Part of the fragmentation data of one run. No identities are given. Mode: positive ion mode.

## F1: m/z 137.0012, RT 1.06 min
89.981 [6.3], 90.008 [6.2], 90.984 [12.9], 97.995 [100.0], 98.988 [4.6], 99.011 [5.7], 100.007 [5.5], 101.002 [5.5], 105.983 [5.9], 107.000 [66.9],
107.998 [4.8], 110.008 [6.8], 110.072 [5.2], 110.997 [4.9], 114.989 [6.5], 116.004 [24.2], 117.000 [9.6], 117.017 [6.2], 118.930 [4.3], 121.041 [3.8],
123.990 [4.9], 125.013 [6.2], 131.012 [6.3], 134.943 [4.0]

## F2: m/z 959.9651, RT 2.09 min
340.887 [4.7], 365.841 [6.4], 379.002 [5.3], 604.073 [5.0], 643.779 [5.0], 697.241 [8.0], 779.431 [5.3], 783.933 [5.5], 787.090 [4.7], 799.354 [5.4],
815.648 [5.5], 818.219 [4.4], 820.794 [4.3], 826.964 [4.3], 842.021 [5.4], 887.694 [4.7], 896.640 [4.2], 911.715 [5.3], 915.065 [5.2], 940.970 [7.0],
957.992 [8.9], 959.968 [100.0]

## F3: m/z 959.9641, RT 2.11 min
413.259 [4.8], 424.488 [6.6], 535.131 [4.8], 743.750 [4.3], 757.994 [4.5], 792.230 [4.9], 820.202 [4.0], 820.794 [3.7], 829.719 [5.7], 840.117 [3.8],
859.179 [3.7], 879.807 [3.8], 899.975 [5.5], 940.965 [5.1], 941.461 [4.3], 955.343 [4.3], 956.838 [3.9], 957.989 [12.1], 959.962 [100.0]

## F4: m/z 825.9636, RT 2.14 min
145.059 [6.2], 161.043 [5.2], 179.024 [6.6], 194.952 [6.5], 245.884 [4.7], 270.934 [5.5], 337.921 [5.8], 359.221 [5.1], 419.810 [6.0], 436.866 [4.8],
524.831 [5.1], 582.963 [5.4], 629.772 [6.6], 633.844 [4.7], 639.257 [7.5], 653.114 [5.1], 677.373 [5.4], 693.604 [5.4], 693.973 [4.6], 704.961 [5.5],
712.947 [4.7], 716.677 [5.2], 718.698 [5.8], 721.433 [8.5], 821.992 [4.6], 822.040 [7.4], 825.963 [100.0]

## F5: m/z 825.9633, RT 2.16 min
247.071 [7.9], 263.891 [7.6], 325.966 [7.9], 327.913 [9.9], 337.899 [6.1], 345.030 [5.9], 369.133 [6.6], 435.017 [6.8], 462.807 [5.9], 561.921 [5.8],
562.950 [8.7], 598.772 [6.4], 639.906 [7.8], 641.357 [6.8], 650.040 [7.8], 662.895 [6.9], 693.954 [9.1], 695.946 [4.3], 699.703 [7.9], 706.489 [5.8],
711.911 [5.8], 712.203 [7.6], 715.309 [7.1], 729.806 [6.1], 736.683 [5.8], 788.727 [5.9], 822.023 [8.7], 825.964 [100.0]

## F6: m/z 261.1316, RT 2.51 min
101.002 [9.1], 117.092 [7.6], 129.921 [6.9], 130.125 [7.6], 130.994 [9.1], 144.958 [6.7], 152.054 [8.6], 155.033 [6.9], 158.953 [6.5], 162.973 [6.9],
164.963 [8.4], 171.945 [7.1], 178.944 [7.8], 180.942 [9.5], 181.091 [10.5], 181.123 [8.6], 181.978 [7.4], 182.965 [9.0], 184.031 [7.6], 185.041 [6.5],
187.069 [9.3], 191.086 [6.5], 192.945 [7.8], 201.130 [7.2], 202.853 [7.8], 215.979 [7.2], 218.961 [8.1], 219.098 [7.2], 221.089 [6.9], 225.087 [6.9],
243.108 [7.1], 245.120 [6.5], 258.999 [7.4], 259.077 [7.8], 259.115 [7.9], 261.129 [100.0]

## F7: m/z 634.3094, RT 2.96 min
116.080 [11.2], 119.084 [11.2], 121.025 [10.0], 124.039 [10.4], 175.110 [10.0], 184.097 [13.5], 187.148 [9.3], 224.048 [27.8], 242.097 [10.0], 244.136 [10.4],
268.074 [10.0], 273.146 [9.3], 298.118 [15.1], 305.110 [11.7], 315.120 [10.2], 318.105 [9.5], 328.125 [9.7], 329.175 [15.7], 355.143 [10.0], 370.193 [9.9],
383.181 [10.8], 416.217 [10.6], 419.089 [11.7], 465.263 [13.8], 474.812 [10.0], 529.002 [10.8], 548.298 [20.5], 549.293 [10.2], 558.196 [9.7], 572.410 [9.5],
616.299 [100.0], 617.302 [35.6], 618.296 [39.4], 619.299 [30.1], 631.304 [14.0], 634.310 [43.6]

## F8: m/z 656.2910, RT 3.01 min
142.057 [11.1], 193.111 [13.9], 242.102 [20.7], 245.029 [10.0], 285.129 [9.6], 298.146 [11.1], 301.990 [11.1], 316.092 [10.5], 325.137 [53.4], 329.173 [17.1],
349.066 [10.5], 349.200 [17.1], 352.160 [11.7], 353.207 [10.9], 358.090 [13.2], 363.200 [12.6], 392.906 [11.7], 401.309 [10.5], 403.186 [12.6], 410.193 [17.9],
417.197 [10.0], 417.249 [13.2], 471.150 [15.2], 473.259 [13.7], 479.196 [11.5], 496.907 [12.8], 535.266 [18.2], 537.269 [10.5], 571.217 [10.7], 573.250 [12.6],
575.241 [16.0], 577.268 [14.7], 620.310 [24.8], 637.301 [11.1], 642.328 [13.5], 656.291 [100.0]

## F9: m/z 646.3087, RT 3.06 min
116.071 [1.8], 145.096 [1.5], 174.108 [1.3], 184.097 [2.4], 188.072 [1.1], 189.081 [1.2], 216.143 [1.3], 224.048 [5.1], 226.046 [1.1], 227.045 [1.1],
244.134 [7.7], 245.132 [1.3], 276.162 [3.8], 280.110 [5.0], 281.111 [1.4], 282.109 [1.3], 285.143 [1.5], 294.169 [1.5], 298.119 [1.1], 309.204 [1.6],
345.159 [1.1], 359.209 [1.2], 462.139 [1.3], 477.257 [1.1], 560.297 [3.6], 596.274 [2.1], 597.269 [1.1], 598.276 [2.0], 628.299 [100.0], 629.302 [32.3],
629.444 [1.4], 630.296 [27.7], 631.299 [11.2], 632.301 [2.3], 644.328 [1.5], 646.307 [10.1]

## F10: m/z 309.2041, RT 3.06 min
79.901 [4.5], 104.074 [5.5], 122.100 [4.8], 123.117 [4.0], 124.991 [4.2], 135.008 [5.0], 151.076 [3.9], 152.943 [6.7], 155.107 [5.5], 170.960 [3.7],
174.031 [4.2], 175.117 [4.2], 181.124 [4.3], 199.072 [3.6], 221.128 [4.0], 223.097 [4.3], 230.947 [4.7], 231.096 [3.6], 231.953 [4.0], 234.183 [3.8],
234.902 [3.9], 235.058 [5.0], 236.090 [4.6], 246.083 [4.1], 251.095 [3.7], 251.142 [4.1], 258.103 [4.2], 263.093 [4.1], 273.215 [3.8], 276.197 [3.7],
289.183 [5.8], 293.211 [4.0], 307.108 [4.1], 307.155 [3.8], 307.187 [3.9], 309.203 [100.0]

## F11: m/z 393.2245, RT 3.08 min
78.081 [9.3], 109.104 [7.8], 120.074 [8.1], 121.060 [11.7], 121.077 [8.2], 123.076 [8.9], 125.018 [7.9], 143.040 [7.4], 145.103 [8.7], 171.116 [8.4],
193.106 [9.3], 199.019 [7.8], 200.042 [8.4], 207.098 [13.9], 213.128 [7.9], 218.119 [7.6], 221.074 [7.4], 235.103 [8.4], 257.985 [7.8], 259.159 [7.8],
261.143 [9.2], 262.157 [7.4], 278.112 [7.3], 283.148 [9.8], 286.182 [8.4], 298.139 [9.3], 310.968 [8.4], 317.208 [10.1], 335.175 [13.9], 360.236 [8.4],
374.225 [10.0], 376.070 [7.9], 378.046 [7.4], 390.242 [8.1], 391.210 [11.7], 393.225 [100.0]

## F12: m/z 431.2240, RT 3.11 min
123.081 [2.8], 129.074 [2.1], 154.021 [2.2], 175.009 [2.5], 183.100 [3.5], 183.979 [2.3], 202.122 [2.3], 215.108 [3.5], 230.131 [2.7], 235.085 [2.2],
256.988 [2.3], 263.112 [2.2], 279.122 [2.5], 296.046 [2.3], 296.132 [2.4], 304.093 [2.5], 315.134 [3.0], 329.710 [2.4], 335.087 [2.5], 335.175 [2.9],
342.248 [2.2], 343.117 [2.2], 364.175 [2.5], 367.208 [2.3], 370.143 [2.2], 373.204 [3.9], 384.065 [2.3], 390.208 [2.2], 390.676 [2.3], 396.227 [2.3],
412.012 [2.7], 412.045 [2.2], 415.202 [3.0], 429.193 [7.0], 429.224 [5.9], 431.224 [100.0]

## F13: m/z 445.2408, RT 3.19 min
105.071 [5.7], 115.051 [6.0], 148.058 [6.0], 155.023 [5.6], 155.045 [6.4], 161.030 [5.7], 163.146 [6.8], 182.080 [6.8], 205.015 [5.7], 216.049 [5.7],
219.146 [6.8], 224.106 [6.5], 228.089 [6.4], 231.089 [5.7], 245.151 [6.4], 247.102 [6.0], 273.159 [6.0], 286.138 [6.6], 291.050 [7.7], 291.103 [8.6],
303.232 [6.4], 307.008 [6.4], 316.170 [5.6], 318.218 [6.2], 329.121 [7.4], 329.215 [6.0], 357.230 [5.6], 361.192 [7.3], 361.442 [6.2], 363.165 [8.0],
367.029 [6.1], 379.142 [6.1], 385.836 [6.1], 387.092 [6.4], 407.171 [6.6], 445.239 [100.0]

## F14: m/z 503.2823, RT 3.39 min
147.081 [6.9], 170.107 [8.6], 179.037 [10.7], 183.100 [9.1], 196.031 [8.6], 236.118 [6.9], 242.147 [7.0], 253.165 [6.9], 268.068 [9.6], 272.114 [8.5],
279.168 [7.0], 293.190 [7.8], 295.129 [7.5], 300.052 [7.3], 329.152 [12.9], 331.088 [9.4], 331.219 [9.6], 343.171 [12.1], 347.214 [7.5], 361.238 [7.5],
369.665 [6.9], 371.301 [7.3], 376.206 [7.0], 383.214 [7.5], 390.129 [7.2], 413.165 [7.0], 421.247 [8.6], 423.988 [7.2], 427.339 [6.9], 437.828 [6.9],
442.483 [7.5], 446.856 [7.0], 450.195 [7.8], 498.195 [7.0], 501.240 [7.7], 503.283 [100.0]

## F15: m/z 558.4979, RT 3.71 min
136.975 [33.6], 168.980 [32.8], 197.114 [34.5], 222.120 [52.6], 224.013 [36.2], 244.006 [32.8], 255.154 [46.6], 271.117 [59.5], 281.107 [34.5], 313.201 [41.4],
327.174 [40.5], 335.047 [51.7], 339.969 [39.6], 357.198 [33.6], 359.205 [36.2], 371.025 [48.3], 387.195 [68.9], 393.024 [43.1], 395.454 [39.6], 397.463 [59.5],
418.494 [74.1], 419.178 [33.6], 430.050 [49.1], 445.239 [56.1], 479.154 [34.5], 480.122 [60.4], 480.872 [38.8], 493.166 [35.4], 519.489 [81.1], 519.990 [70.7],
528.486 [100.0], 529.007 [39.6], 536.513 [37.1], 538.511 [49.1], 540.002 [34.5], 541.295 [42.2]

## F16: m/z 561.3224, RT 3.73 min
148.184 [2.6], 222.129 [2.7], 234.948 [2.6], 255.159 [6.3], 256.164 [4.0], 273.173 [2.7], 297.246 [2.7], 313.204 [4.4], 329.156 [8.7], 333.094 [2.9],
334.126 [3.2], 342.914 [2.8], 387.195 [8.1], 402.043 [3.0], 402.910 [2.8], 424.905 [3.0], 445.235 [9.7], 457.113 [2.8], 458.073 [2.6], 479.233 [2.8],
480.117 [2.7], 485.786 [3.0], 497.156 [2.6], 507.675 [2.6], 510.041 [2.7], 512.124 [2.6], 519.489 [15.0], 519.984 [3.7], 525.296 [3.0], 525.711 [3.5],
528.492 [6.8], 528.995 [4.5], 535.273 [2.6], 539.997 [4.0], 545.953 [4.7], 561.324 [100.0]

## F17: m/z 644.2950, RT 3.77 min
115.079 [8.0], 121.073 [9.2], 147.072 [8.8], 167.058 [8.2], 211.110 [8.7], 224.049 [7.4], 226.050 [7.2], 256.121 [6.5], 282.131 [8.5], 298.156 [45.5],
299.162 [7.0], 300.142 [13.3], 301.150 [8.2], 317.172 [6.7], 328.136 [7.9], 331.152 [10.5], 332.154 [7.2], 333.198 [15.4], 333.290 [7.0], 334.017 [8.3],
334.131 [100.0], 334.202 [12.3], 335.130 [10.6], 336.128 [23.9], 336.901 [6.7], 337.147 [7.0], 342.215 [10.5], 412.171 [7.4], 488.866 [6.9], 489.654 [9.2],
492.459 [7.2], 505.265 [7.7], 546.721 [6.9], 552.146 [7.2], 565.129 [7.9], 612.264 [13.4]

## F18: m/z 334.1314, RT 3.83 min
81.072 [1.5], 93.068 [1.5], 145.106 [1.5], 149.101 [1.7], 158.076 [1.9], 165.060 [1.4], 179.964 [2.6], 202.187 [1.4], 215.976 [1.4], 223.091 [1.8],
232.942 [1.9], 236.079 [1.5], 255.007 [1.9], 257.978 [2.6], 258.278 [3.6], 262.112 [1.4], 270.302 [1.4], 271.133 [1.4], 273.181 [1.7], 275.985 [1.7],
277.157 [1.6], 290.932 [1.4], 292.935 [2.3], 295.156 [2.0], 296.110 [1.4], 296.140 [2.5], 298.155 [76.0], 299.157 [15.7], 300.150 [21.2], 301.149 [2.1],
305.212 [1.8], 332.132 [1.5], 332.212 [1.8], 334.131 [100.0]

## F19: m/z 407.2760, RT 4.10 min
133.093 [7.6], 137.949 [6.2], 166.085 [6.2], 195.119 [5.7], 209.102 [6.2], 217.095 [7.6], 223.029 [5.8], 234.049 [5.5], 238.076 [5.7], 268.221 [6.2],
283.068 [6.0], 295.047 [6.0], 296.975 [5.4], 308.182 [20.2], 311.267 [5.7], 316.078 [5.5], 321.108 [5.7], 324.200 [6.2], 343.039 [5.6], 343.232 [5.8],
343.958 [5.5], 345.181 [6.1], 345.251 [6.2], 348.127 [6.2], 365.654 [5.5], 366.022 [12.3], 368.116 [9.2], 370.111 [19.0], 371.111 [8.6], 377.191 [5.7],
381.008 [5.4], 382.291 [5.4], 401.274 [5.6], 405.102 [15.3], 405.276 [9.0], 407.277 [100.0]

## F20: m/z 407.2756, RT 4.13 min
127.027 [5.3], 132.992 [4.7], 145.104 [4.6], 191.062 [5.3], 200.065 [4.5], 203.185 [4.3], 225.048 [4.3], 233.152 [4.6], 251.136 [6.9], 267.179 [4.6],
278.026 [5.1], 291.064 [4.3], 291.951 [4.4], 296.132 [4.8], 306.116 [7.9], 308.176 [10.4], 314.664 [4.4], 319.096 [4.6], 328.713 [5.4], 329.266 [4.9],
331.193 [7.8], 340.237 [5.1], 357.653 [5.1], 359.662 [4.4], 361.246 [4.7], 366.024 [4.5], 370.107 [7.0], 372.107 [9.9], 376.145 [4.5], 393.865 [5.9],
398.206 [4.6], 404.092 [4.2], 404.300 [4.2], 405.192 [4.3], 405.261 [8.1], 407.275 [100.0]

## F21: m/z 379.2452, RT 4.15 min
112.079 [6.6], 116.033 [8.1], 116.121 [8.2], 129.072 [6.4], 139.033 [8.1], 157.099 [6.4], 168.926 [7.8], 187.148 [7.8], 188.009 [8.7], 196.121 [6.6],
198.088 [7.8], 231.138 [7.8], 234.055 [7.5], 235.149 [8.4], 247.127 [6.4], 279.046 [6.6], 279.165 [7.3], 286.116 [7.4], 295.199 [8.0], 298.954 [7.5],
303.028 [8.0], 303.132 [6.7], 319.039 [8.0], 320.053 [8.7], 344.708 [6.6], 346.762 [7.7], 350.124 [7.0], 360.068 [6.8], 361.189 [8.9], 364.001 [7.1],
364.101 [25.0], 365.097 [9.4], 375.196 [6.6], 377.179 [6.6], 377.224 [23.5], 379.245 [100.0]

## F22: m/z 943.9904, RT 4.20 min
208.139 [7.1], 219.928 [6.5], 225.129 [4.3], 235.070 [7.8], 248.127 [4.2], 282.989 [6.2], 299.150 [5.4], 343.184 [5.6], 360.161 [5.7], 373.163 [5.4],
404.065 [4.6], 407.300 [4.2], 428.199 [5.2], 463.184 [4.3], 474.058 [4.5], 475.294 [5.6], 498.035 [5.0], 507.182 [4.7], 557.139 [5.0], 579.245 [4.5],
644.799 [4.7], 648.023 [4.5], 720.754 [4.3], 765.162 [5.3], 770.672 [4.6], 820.931 [5.3], 829.800 [4.8], 833.410 [6.0], 843.680 [4.5], 852.751 [5.0],
853.681 [6.0], 865.866 [6.0], 883.862 [6.6], 914.476 [4.5], 925.557 [5.0], 943.990 [100.0]

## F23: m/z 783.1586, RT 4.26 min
137.921 [3.2], 165.127 [4.0], 189.119 [4.0], 201.068 [3.0], 263.077 [3.4], 289.125 [4.6], 330.121 [42.9], 331.130 [6.6], 332.122 [14.8], 341.287 [4.5],
346.003 [3.2], 360.905 [3.2], 366.094 [18.4], 367.104 [8.8], 368.098 [8.9], 368.709 [3.7], 370.090 [3.5], 376.349 [3.3], 401.246 [3.1], 402.076 [98.4],
402.697 [4.0], 403.075 [38.7], 403.158 [3.0], 403.913 [3.7], 404.074 [100.0], 405.074 [31.4], 405.439 [3.1], 406.069 [21.9], 407.074 [7.6], 446.142 [4.2],
545.019 [3.5], 570.246 [4.2], 571.335 [3.0], 620.303 [4.0], 663.300 [3.5], 781.277 [3.7]

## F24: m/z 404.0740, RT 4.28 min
105.028 [1.2], 120.092 [1.4], 150.068 [1.3], 158.021 [1.2], 194.938 [1.2], 213.119 [1.2], 229.188 [1.3], 264.913 [1.4], 273.146 [1.2], 292.931 [1.2],
295.714 [1.2], 297.061 [1.4], 299.029 [1.2], 313.694 [1.3], 329.035 [1.8], 330.124 [17.1], 331.120 [6.1], 331.255 [1.2], 332.122 [10.2], 333.039 [1.2],
333.119 [1.6], 333.236 [1.2], 343.099 [1.4], 347.273 [1.4], 352.291 [1.1], 358.399 [1.1], 365.087 [1.6], 365.186 [1.3], 366.097 [7.0], 367.346 [1.1],
368.094 [5.1], 378.166 [1.3], 389.120 [1.7], 401.178 [1.3], 402.076 [86.3], 404.074 [100.0]

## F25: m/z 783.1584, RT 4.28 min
149.109 [2.3], 159.119 [1.8], 218.911 [1.8], 229.076 [1.9], 254.103 [1.7], 283.897 [1.7], 322.879 [2.0], 322.958 [2.0], 330.121 [20.1], 331.125 [6.0],
332.116 [5.2], 333.127 [2.0], 340.079 [2.1], 354.832 [1.7], 365.213 [1.7], 366.054 [1.7], 366.098 [16.8], 368.097 [6.5], 369.103 [4.1], 370.099 [3.2],
398.047 [1.9], 399.291 [1.8], 401.960 [2.2], 402.076 [90.1], 403.080 [24.3], 404.072 [100.0], 405.076 [13.3], 406.069 [28.0], 407.071 [4.2], 408.075 [7.3],
416.843 [1.9], 420.116 [1.7], 496.309 [2.1], 549.134 [1.9], 682.739 [1.7], 726.241 [1.8]

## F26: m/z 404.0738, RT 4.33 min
121.066 [1.1], 125.023 [1.0], 157.064 [1.0], 174.066 [1.1], 191.117 [0.9], 197.081 [1.2], 248.058 [1.3], 279.145 [0.8], 291.197 [1.0], 293.951 [1.0],
295.095 [0.9], 301.679 [0.9], 306.057 [1.0], 309.353 [0.9], 312.230 [1.0], 315.788 [0.9], 317.236 [1.1], 321.215 [0.9], 321.255 [0.9], 330.124 [23.4],
331.027 [1.0], 331.125 [2.2], 331.215 [0.9], 332.120 [9.0], 333.122 [1.4], 357.048 [0.9], 366.100 [6.6], 367.099 [3.2], 368.098 [3.9], 369.107 [2.0],
370.113 [1.7], 395.759 [1.0], 401.211 [1.0], 402.077 [64.8], 402.459 [1.0], 404.074 [100.0]

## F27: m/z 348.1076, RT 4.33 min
90.057 [5.4], 93.070 [5.9], 107.086 [5.2], 133.979 [5.5], 145.102 [5.8], 156.890 [4.1], 162.067 [5.9], 179.146 [4.6], 213.160 [4.7], 225.282 [4.2],
226.880 [4.7], 238.108 [8.3], 249.895 [4.7], 263.080 [4.6], 268.186 [6.2], 269.922 [5.0], 271.183 [4.7], 272.292 [4.2], 278.235 [4.7], 305.045 [4.4],
310.134 [100.0], 311.139 [5.4], 312.131 [57.8], 312.923 [5.2], 313.136 [10.0], 313.997 [4.6], 314.129 [24.1], 315.127 [4.1], 328.100 [4.2], 331.248 [4.2],
346.108 [49.7], 346.247 [4.1], 348.106 [41.3]

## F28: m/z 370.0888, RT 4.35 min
102.897 [2.3], 147.014 [2.4], 158.054 [2.2], 162.978 [2.1], 177.165 [1.7], 188.031 [1.6], 206.898 [3.1], 214.178 [1.6], 216.896 [2.1], 268.257 [1.7],
269.210 [2.0], 275.229 [1.5], 290.125 [1.7], 294.934 [1.7], 304.183 [1.9], 311.123 [1.7], 315.003 [2.0], 315.092 [1.6], 321.212 [1.6], 329.114 [1.6],
332.013 [1.7], 332.116 [100.0], 332.686 [1.5], 333.119 [17.0], 333.269 [1.7], 334.112 [80.9], 335.116 [12.3], 335.182 [2.0], 335.217 [1.5], 336.114 [8.0],
337.105 [2.3], 362.055 [1.8], 367.190 [2.0], 368.098 [4.3], 370.089 [12.1]

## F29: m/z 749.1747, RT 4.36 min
61.028 [1.4], 147.836 [1.3], 236.063 [1.3], 265.948 [1.4], 302.834 [1.4], 330.123 [21.5], 331.126 [6.9], 332.121 [13.6], 333.120 [3.6], 334.115 [5.1],
336.103 [2.7], 342.823 [1.4], 364.069 [1.4], 366.098 [9.5], 367.105 [3.1], 368.092 [10.4], 368.216 [1.5], 369.100 [2.6], 369.175 [2.1], 370.091 [5.6],
371.249 [1.4], 372.088 [1.4], 373.079 [1.4], 374.217 [1.5], 400.040 [2.1], 402.076 [100.0], 403.079 [19.7], 404.073 [88.5], 405.076 [11.0], 406.071 [29.6],
407.071 [2.6], 408.068 [1.3], 420.031 [1.5], 480.829 [1.4], 567.322 [1.4], 709.233 [1.5]

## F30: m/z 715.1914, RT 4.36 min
112.008 [5.9], 146.862 [4.4], 220.226 [3.9], 236.136 [3.5], 237.140 [4.0], 283.167 [4.3], 319.861 [3.7], 332.115 [100.0], 333.119 [20.1], 333.198 [3.7],
334.111 [64.4], 335.114 [5.7], 336.111 [4.8], 337.116 [3.5], 339.246 [4.5], 348.116 [3.4], 354.038 [3.7], 366.187 [3.8], 367.207 [5.8], 368.092 [89.9],
369.011 [4.2], 369.090 [12.5], 369.154 [3.7], 369.919 [3.3], 370.088 [91.8], 371.090 [11.9], 371.191 [3.8], 372.086 [20.6], 373.088 [5.6], 453.198 [3.4],
500.806 [3.5], 515.169 [3.5], 542.606 [3.6], 608.935 [4.5], 624.056 [3.5], 711.832 [5.7]

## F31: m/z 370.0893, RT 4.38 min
112.996 [1.1], 119.082 [1.2], 136.118 [1.2], 140.918 [1.1], 173.004 [1.1], 194.241 [1.4], 212.095 [1.4], 225.739 [1.1], 232.150 [1.3], 237.870 [1.2],
241.785 [1.2], 259.086 [1.2], 278.218 [1.2], 279.338 [1.2], 293.106 [1.0], 301.077 [1.2], 308.132 [1.0], 311.118 [1.6], 328.129 [1.4], 331.799 [1.1],
332.034 [1.1], 332.116 [100.0], 332.753 [1.2], 333.118 [12.2], 334.112 [89.5], 334.222 [1.3], 335.115 [14.7], 335.226 [1.1], 335.999 [1.1], 336.109 [9.7],
337.117 [1.2], 368.088 [11.4], 370.089 [9.8]

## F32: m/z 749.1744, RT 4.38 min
115.094 [2.0], 121.069 [1.8], 145.078 [1.6], 176.038 [1.9], 239.183 [1.6], 246.116 [1.7], 249.879 [1.9], 267.706 [2.0], 330.122 [16.7], 331.126 [5.0],
332.119 [16.2], 333.123 [10.2], 334.112 [6.2], 361.749 [2.3], 364.263 [1.6], 365.704 [1.6], 366.101 [12.1], 368.093 [12.3], 369.098 [2.1], 370.091 [9.2],
394.130 [1.7], 398.166 [2.1], 398.981 [1.8], 400.041 [3.4], 400.103 [1.7], 401.182 [2.7], 402.076 [83.2], 403.077 [18.5], 404.073 [100.0], 404.388 [1.8],
405.075 [15.1], 406.071 [29.1], 407.074 [3.6], 408.071 [2.5], 413.016 [1.7], 701.684 [1.7]

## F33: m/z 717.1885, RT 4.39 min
59.900 [2.8], 146.973 [2.3], 192.917 [1.9], 226.939 [1.9], 234.125 [2.0], 239.118 [2.1], 259.103 [2.3], 301.820 [2.2], 312.112 [2.2], 332.116 [100.0],
332.691 [1.9], 333.118 [18.2], 334.045 [2.7], 334.112 [80.1], 334.170 [1.9], 335.116 [13.0], 336.108 [11.2], 337.109 [2.0], 348.086 [2.0], 360.863 [2.2],
368.091 [58.3], 368.927 [2.0], 369.094 [20.6], 369.454 [2.0], 370.091 [72.9], 371.093 [15.3], 372.085 [37.3], 373.090 [14.8], 376.168 [2.2], 376.237 [2.2],
404.096 [2.2], 418.914 [2.0], 524.207 [2.2], 537.149 [1.9], 562.049 [2.0], 697.467 [1.9]

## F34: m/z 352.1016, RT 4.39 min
107.087 [3.0], 110.956 [6.1], 126.968 [3.0], 149.133 [3.8], 167.143 [3.1], 185.000 [3.3], 204.088 [3.2], 214.912 [4.1], 234.997 [3.3], 240.110 [10.5],
241.114 [4.5], 242.111 [3.2], 243.111 [3.9], 258.011 [4.7], 265.322 [3.7], 268.052 [3.6], 276.042 [3.6], 277.157 [3.6], 282.069 [4.1], 293.160 [4.3],
294.866 [3.1], 310.148 [3.0], 311.132 [7.2], 312.130 [100.0], 313.134 [27.1], 314.128 [66.8], 314.209 [4.0], 315.130 [8.9], 316.064 [3.9], 316.142 [3.1],
335.098 [4.6], 335.182 [3.4], 340.733 [4.1], 349.117 [6.8], 350.105 [74.8], 352.101 [16.2]

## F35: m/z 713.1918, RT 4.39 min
111.026 [1.6], 137.018 [1.7], 159.828 [1.8], 204.056 [2.0], 204.896 [2.1], 234.195 [1.6], 275.090 [2.2], 320.057 [1.6], 321.736 [2.0], 327.906 [1.7],
329.212 [1.7], 332.117 [100.0], 332.756 [1.6], 333.120 [19.7], 333.894 [1.9], 334.112 [43.9], 335.114 [4.4], 336.102 [9.6], 347.689 [1.8], 366.130 [1.8],
368.093 [87.7], 369.095 [13.8], 370.088 [58.2], 371.091 [13.4], 372.085 [8.1], 373.083 [2.0], 387.128 [1.7], 402.076 [1.7], 408.036 [1.7], 425.091 [1.7],
463.261 [1.6], 575.032 [1.7], 597.006 [1.6], 669.290 [1.7], 694.296 [1.7], 696.280 [1.6]

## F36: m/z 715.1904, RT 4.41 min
108.131 [1.2], 187.153 [1.0], 199.820 [1.0], 227.119 [1.0], 230.065 [1.0], 264.088 [1.0], 301.965 [1.0], 332.116 [100.0], 332.190 [1.0], 333.119 [21.1],
334.112 [49.5], 335.115 [12.5], 336.111 [3.9], 337.112 [1.9], 342.898 [1.3], 356.908 [1.2], 368.092 [70.2], 369.094 [13.4], 369.943 [1.5], 370.089 [67.4],
371.091 [10.7], 372.088 [14.5], 373.086 [5.2], 374.082 [1.1], 483.035 [1.0], 553.986 [1.2], 658.373 [1.1], 712.129 [1.1], 712.308 [1.4]

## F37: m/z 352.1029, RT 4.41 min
91.061 [2.6], 110.959 [4.0], 112.956 [2.6], 113.871 [2.7], 124.974 [2.5], 126.968 [2.5], 131.041 [4.5], 133.091 [3.4], 137.058 [3.0], 138.115 [2.5],
145.066 [2.8], 177.130 [3.9], 178.074 [3.5], 180.981 [2.7], 197.025 [2.5], 214.933 [2.5], 236.271 [3.7], 242.104 [2.8], 276.035 [2.8], 289.254 [3.1],
294.123 [3.4], 310.937 [3.4], 311.137 [5.7], 312.130 [100.0], 312.222 [3.2], 313.133 [28.6], 314.129 [77.0], 315.130 [17.6], 316.137 [3.2], 329.110 [2.8],
331.106 [2.7], 335.197 [2.8], 349.186 [2.6], 350.104 [79.7], 350.184 [4.3], 352.101 [10.6]

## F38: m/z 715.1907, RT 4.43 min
332.116 [100.0], 333.118 [15.9], 334.113 [59.2], 335.116 [9.3], 336.111 [5.2], 337.115 [1.0], 368.092 [72.4], 369.096 [10.9], 370.089 [69.4], 371.091 [12.2],
372.085 [15.2], 373.090 [1.7], 713.335 [1.1]

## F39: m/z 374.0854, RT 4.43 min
128.002 [3.2], 129.063 [4.0], 147.079 [3.9], 155.045 [4.8], 155.092 [4.7], 188.116 [3.7], 207.147 [3.1], 236.234 [4.0], 238.183 [4.9], 243.965 [3.3],
245.079 [3.3], 246.043 [3.4], 267.166 [3.6], 274.104 [4.2], 291.197 [3.5], 293.998 [4.4], 310.996 [4.4], 311.087 [4.2], 316.917 [3.2], 328.861 [3.3],
333.114 [3.6], 334.112 [100.0], 334.174 [3.3], 335.116 [22.7], 335.193 [3.7], 336.110 [50.1], 336.974 [3.5], 337.112 [19.8], 338.113 [3.6], 346.121 [3.6],
346.291 [3.2], 357.314 [3.2], 371.082 [4.7], 372.085 [14.0], 372.145 [3.9], 374.089 [3.6]

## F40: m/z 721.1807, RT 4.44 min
136.111 [2.3], 155.065 [2.2], 164.090 [2.7], 291.132 [2.5], 294.121 [2.6], 328.089 [2.2], 332.116 [44.4], 333.118 [15.4], 334.113 [86.7], 335.115 [35.0],
335.180 [2.4], 336.046 [2.3], 336.110 [32.9], 337.108 [5.9], 338.114 [2.8], 338.195 [2.3], 368.092 [17.8], 369.095 [9.0], 370.089 [100.0], 370.174 [2.4],
371.091 [29.5], 372.085 [75.7], 373.088 [29.1], 374.082 [15.4], 375.145 [2.6], 383.159 [2.2], 403.217 [2.3], 456.092 [2.4], 521.180 [2.2], 562.742 [3.2],
575.839 [3.0], 602.674 [2.3], 637.244 [5.4], 638.229 [2.7], 646.827 [2.2], 719.402 [2.2]

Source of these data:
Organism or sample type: Cyanobacteria
MS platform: maXis
Preparation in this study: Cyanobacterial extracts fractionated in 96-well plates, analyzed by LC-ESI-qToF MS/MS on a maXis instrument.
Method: LC-ESI-qToF MS/MS, maXis
Study: Cyanobacteria
